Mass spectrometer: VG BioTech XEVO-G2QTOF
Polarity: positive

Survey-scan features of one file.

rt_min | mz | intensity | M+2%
2.28 | 209.095 | 3.3e2 | -
2.28 | 103.054 | 2.7e2 | -
2.28 | 138.090 | 1.6e2 | -
2.28 | 190.087 | 1.6e2 | -
2.29 | 182.980 | 1.9e2 | -
2.30 | 158.006 | 1.0e2 | -
2.30 | 139.002 | 1.5e2 | -
2.31 | 237.086 | 3.3e2 | -
2.31 | 190.147 | 1.4e2 | -
2.31 | 129.020 | 1.4e2 | -
2.31 | 135.066 | 1.3e2 | -
2.32 | 202.947 | 3.6e2 | -
2.32 | 148.059 | 2.0e2 | -
2.32 | 199.987 | 1.4e2 | -
2.32 | 153.127 | 1.0e2 | -
2.32 | 111.019 | 2.5e2 | -
2.33 | 128.947 | 2.5e2 | -
2.33 | 113.963 | 1.5e2 | -
2.34 | 158.082 | 1.9e2 | -
2.34 | 449.219 | 1.0e2 | -
2.35 | 126.036 | 3.0e2 | -
2.35 | 129.018 | 2.0e2 | -
2.35 | 188.040 | 2.6e2 | -
2.35 | 89.506 | 1.3e2 | -
2.35 | 199.989 | 1.6e2 | -
2.36 | 202.955 | 1.8e2 | -
2.36 | 483.196 | 1.1e2 | -
2.36 | 244.116 | 1.1e2 | -
2.36 | 98.981 | 1.1e2 | -
2.36 | 221.096 | 1.8e2 | -
2.36 | 96.963 | 1.2e2 | -
2.36 | 307.083 | 1.0e2 | -
2.36 | 81.519 | 1.0e2 | -
2.37 | 130.052 | 1.4e2 | -
2.37 | 141.957 | 3.5e2 | -
2.37 | 418.170 | 1.8e2 | -
2.37 | 181.049 | 1.3e2 | -
2.37 | 227.099 | 1.3e2 | -
2.37 | 142.121 | 1.2e2 | -
2.37 | 186.956 | 3.4e2 | -
2.37 | 158.002 | 1.9e2 | -
2.37 | 662.184 | 1.4e2 | -
2.38 | 195.118 | 1.4e2 | -
2.38 | 278.606 | 3.0e2 | -
2.38 | 182.978 | 1.4e2 | -
2.38 | 96.959 | 1.3e2 | -
2.38 | 605.233 | 2.6e2 | -
2.38 | 129.020 | 1.3e2 | -
2.39 | 113.058 | 1.5e2 | -
2.39 | 184.986 | 1.4e2 | -
2.39 | 142.124 | 1.0e2 | -
2.39 | 139.001 | 1.0e2 | -
2.40 | 154.992 | 2.1e2 | -
2.40 | 419.125 | 2.1e2 | -
2.40 | 166.087 | 2.2e2 | -
2.41 | 112.017 | 1.2e2 | -
2.42 | 184.097 | 3.3e2 | -
2.42 | 111.022 | 1.6e2 | -
2.42 | 156.964 | 1.2e2 | -
2.44 | 163.038 | 3.5e2 | -
2.44 | 128.944 | 1.2e2 | -
2.45 | 250.131 | 3.3e2 | -
2.45 | 154.989 | 2.1e2 | -
2.45 | 126.070 | 1.5e2 | -
2.46 | 171.988 | 1.4e2 | -
2.46 | 182.989 | 2.3e2 | -
2.46 | 112.075 | 1.2e2 | -
2.47 | 605.231 | 3.4e2 | -
2.47 | 199.987 | 1.6e2 | -
2.48 | 283.162 | 2.4e2 | -
2.48 | 186.953 | 1.9e2 | -
2.48 | 129.019 | 1.8e2 | -
2.48 | 147.929 | 1.0e2 | -
2.48 | 484.211 | 2.2e2 | -
2.48 | 606.245 | 1.2e2 | -
2.48 | 130.006 | 1.1e2 | -
2.49 | 605.222 | 2.9e2 | -
2.49 | 954.329 | 1.4e2 | -
2.49 | 355.096 | 1.6e2 | -
2.49 | 113.059 | 1.3e2 | -
2.50 | 219.048 | 2.1e2 | -
2.50 | 113.963 | 1.9e2 | -
2.50 | 762.287 | 2.0e2 | -
2.51 | 171.992 | 3.6e2 | -
2.52 | 153.125 | 1.2e2 | -
2.52 | 147.046 | 2.7e2 | -
2.53 | 954.358 | 1.6e2 | -
2.53 | 792.298 | 1.4e2 | -
2.53 | 141.959 | 3.4e2 | -
2.53 | 165.055 | 1.6e2 | -
2.53 | 207.053 | 1.2e2 | -
2.54 | 202.949 | 3.2e2 | -
2.54 | 148.056 | 1.4e2 | -
2.54 | 102.034 | 1.6e2 | -
2.55 | 954.343 | 3.6e2 | -
2.55 | 955.327 | 1.3e2 | -
2.55 | 89.506 | 1.3e2 | -
2.55 | 184.986 | 1.1e2 | -
2.56 | 139.038 | 3.4e2 | -
2.56 | 484.197 | 2.9e2 | -
2.56 | 154.987 | 1.9e2 | -
2.56 | 342.202 | 1.7e2 | -
2.56 | 335.106 | 1.6e2 | -
2.59 | 111.018 | 3.7e2 | -
2.59 | 484.189 | 3.7e2 | -
2.59 | 112.016 | 1.5e2 | -
2.59 | 188.956 | 1.3e2 | -
2.59 | 142.121 | 1.1e2 | -
2.59 | 179.034 | 1.1e2 | -
2.59 | 169.977 | 3.3e2 | -
2.59 | 955.354 | 1.4e2 | -
2.59 | 153.091 | 1.3e2 | -
2.59 | 235.146 | 1.2e2 | -
2.60 | 168.066 | 2.7e2 | -
2.60 | 984.332 | 2.6e2 | -
2.60 | 454.185 | 2.1e2 | -
2.60 | 135.099 | 1.1e2 | -
2.60 | 102.031 | 1.0e2 | -
2.60 | 146.115 | 2.3e2 | -
2.60 | 342.212 | 1.7e2 | -
2.60 | 1015.355 | 1.0e2 | -
2.60 | 115.075 | 1.8e2 | -
2.60 | 822.319 | 1.1e2 | -
2.61 | 355.099 | 1.4e2 | -
2.61 | 195.066 | 1.4e2 | -
2.61 | 985.336 | 1.3e2 | -
2.61 | 163.045 | 1.3e2 | -
2.61 | 985.371 | 1.2e2 | -
2.61 | 519.638 | 1.0e2 | -
2.62 | 202.952 | 3.1e2 | -
2.62 | 154.990 | 2.2e2 | -
2.62 | 239.148 | 1.9e2 | -
2.62 | 207.071 | 1.5e2 | -
2.62 | 178.058 | 1.1e2 | -
2.62 | 793.310 | 1.1e2 | -
2.62 | 199.986 | 2.2e2 | -
2.62 | 113.964 | 1.4e2 | -
2.62 | 519.139 | 1.3e2 | -
2.62 | 157.013 | 1.1e2 | -
2.63 | 169.080 | 1.2e2 | -
2.63 | 160.094 | 1.8e2 | -
2.64 | 229.156 | 1.6e2 | -
2.64 | 158.002 | 1.5e2 | -
2.64 | 127.075 | 1.4e2 | -
2.64 | 206.048 | 1.4e2 | -
2.64 | 112.019 | 1.1e2 | -
2.64 | 128.950 | 3.4e2 | -
2.64 | 474.107 | 3.0e2 | -
2.64 | 169.973 | 2.8e2 | -
2.64 | 159.963 | 1.8e2 | -
2.65 | 804.147 | 1.5e2 | -
2.65 | 792.273 | 1.0e2 | -
2.66 | 229.151 | 1.7e2 | -
2.66 | 148.060 | 1.4e2 | -
2.66 | 111.024 | 1.6e2 | -
2.66 | 137.060 | 1.4e2 | -
2.66 | 727.224 | 1.3e2 | -
2.66 | 136.060 | 1.1e2 | -
2.67 | 499.122 | 3.2e2 | -
2.67 | 518.141 | 2.5e2 | -
2.67 | 735.663 | 1.9e2 | -
2.68 | 822.307 | 3.0e2 | -
2.68 | 660.254 | 1.8e2 | -
2.68 | 183.068 | 1.4e2 | -
2.68 | 164.039 | 1.3e2 | -
2.69 | 341.062 | 1.9e2 | -
2.69 | 341.073 | 1.4e2 | -
2.69 | 803.164 | 1.3e2 | -
2.70 | 706.184 | 1.6e2 | -
2.70 | 236.145 | 1.3e2 | -
2.70 | 169.084 | 1.2e2 | -
2.71 | 659.171 | 1.8e2 | -
2.71 | 165.058 | 1.7e2 | -
2.71 | 747.171 | 1.5e2 | -
2.71 | 142.121 | 1.2e2 | -
2.71 | 478.110 | 1.2e2 | -
2.71 | 154.987 | 1.2e2 | -
2.71 | 164.043 | 1.2e2 | -
2.72 | 182.991 | 1.8e2 | -
2.72 | 154.992 | 1.2e2 | -
2.75 | 726.225 | 2.9e2 | -
2.75 | 808.109 | 2.2e2 | -
2.75 | 287.115 | 1.5e2 | -
2.75 | 251.143 | 1.2e2 | -
2.76 | 692.180 | 3.0e2 | -
2.76 | 762.118 | 1.7e2 | -
2.76 | 308.093 | 1.1e2 | -
2.76 | 186.953 | 3.5e2 | -
2.76 | 402.573 | 2.7e2 | -
2.76 | 658.146 | 2.2e2 | -
2.76 | 711.214 | 1.6e2 | -
2.76 | 718.114 | 1.3e2 | -
2.77 | 182.984 | 3.1e2 | -
2.77 | 630.252 | 1.3e2 | -
2.77 | 113.966 | 1.2e2 | -
2.77 | 658.161 | 2.5e2 | -
2.77 | 792.291 | 2.1e2 | -
2.77 | 182.961 | 1.3e2 | -
2.77 | 394.581 | 1.1e2 | -
2.78 | 163.046 | 2.0e2 | -
